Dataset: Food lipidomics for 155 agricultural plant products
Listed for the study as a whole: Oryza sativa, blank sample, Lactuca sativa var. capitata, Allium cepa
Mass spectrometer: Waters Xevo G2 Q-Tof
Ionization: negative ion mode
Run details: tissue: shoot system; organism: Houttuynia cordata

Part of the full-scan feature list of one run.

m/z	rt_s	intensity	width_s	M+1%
533.383	170	3.4e2	4	-
101.933	170	2.3e2	7	-
512.201	170	2.2e2	4	-
856.537	170	1.5e2	5	-
541.149	171	7.5e2	4	-
320.717	171	4.2e2	14	-
115.001	171	1.8e2	5	-
690.436	172	3.2e2	3	-
671.464	172	2.6e2	2	-
508.336	173	1.8e2	3	-
355.156	173	6.9e2	3	-
320.722	174	2.9e2	4	-
728.437	174	2.8e2	6	-
374.133	174	2.5e2	3	-
605.406	174	6.7e2	6	-
221.842	174	5.9e2	3	-
199.801	174	4.8e2	3	-
353.091	174	3.6e2	7	-
403.318	174	2.8e2	4	-
162.841	174	2.5e2	11	-
111.009	175	7.5e2	4	-
382.304	175	2.8e2	2	-
1070.604	175	1.7e2	5	-
144.882	176	4.2e2	3	-
851.515	177	6.0e2	4	-
101.929	177	5.1e2	2	-
577.336	177	1.8e2	4	-
789.514	178	9.0e2	5	70
853.505	178	8.8e2	5	-
852.518	178	6.2e2	5	-
645.405	178	3.5e2	4	-
887.471	178	3.2e2	4	-
299.200	178	2.5e2	13	-
160.840	178	2.0e2	7	-
833.506	179	8.9e2	7	45
281.250	179	8.6e2	5	-
144.881	179	4.3e2	19	-
115.007	179	2.2e2	7	-
395.317	179	5.4e2	4	-
144.925	179	3.3e2	4	-
213.005	179	2.2e2	6	-
431.248	179	1.7e2	7	-
646.412	180	6.1e2	4	-
199.807	180	5.0e2	7	-
823.481	180	3.5e2	8	-
885.466	180	3.1e2	5	-
322.713	181	3.7e2	7	-
118.922	181	1.5e2	6	-
807.391	182	6.0e2	2	-
111.006	182	5.2e2	11	-
101.934	184	4.5e2	9	-
929.584	184	2.0e2	3	-
142.881	184	3.6e2	10	-
840.535	184	3.1e2	7	68
559.402	184	3.0e2	6	-
123.059	184	2.4e2	8	-
376.326	185	7.9e2	6	-
669.454	185	2.4e2	8	-
395.275	185	1.7e2	4	-
219.845	186	4.9e2	6	-
842.563	186	2.0e2	6	-
693.449	186	1.6e2	4	-
107.024	186	1.5e2	12	-
397.328	186	5.3e2	2	-
353.084	186	2.3e2	6	-
686.487	187	5.9e2	4	-
134.036	187	1.9e2	8	-
816.543	187	7.3e2	4	-
257.822	187	2.4e2	6	-
405.580	188	7.3e2	4	-
836.525	188	5.9e2	7	-
788.504	188	7.2e2	3	-
134.896	188	3.2e2	7	-
524.238	189	8.6e2	3	-
320.719	189	4.4e2	11	-
551.269	189	2.7e2	4	-
911.608	189	2.6e2	3	-
517.390	190	1.6e2	6	-
109.041	190	6.1e2	5	-
864.541	190	1.8e2	7	-
704.510	191	2.1e2	9	-
195.813	191	7.4e2	11	-
431.253	191	1.6e2	9	-
817.554	192	2.3e2	4	-
495.407	193	7.5e2	4	-
617.491	193	1.7e2	3	-
199.805	194	5.9e2	5	-
111.009	194	5.0e2	13	-
922.463	194	3.3e2	6	-
299.201	194	2.6e2	10	-
658.500	196	8.7e2	8	-
610.428	196	4.3e2	6	-
802.529	196	3.9e2	7	-
531.370	196	1.7e2	5	-
379.304	196	1.5e2	8	-
830.486	198	4.3e2	6	-
159.977	199	5.7e2	7	-
493.390	199	3.1e2	4	-
836.422	199	3.1e2	4	-
672.511	200	7.8e2	7	-
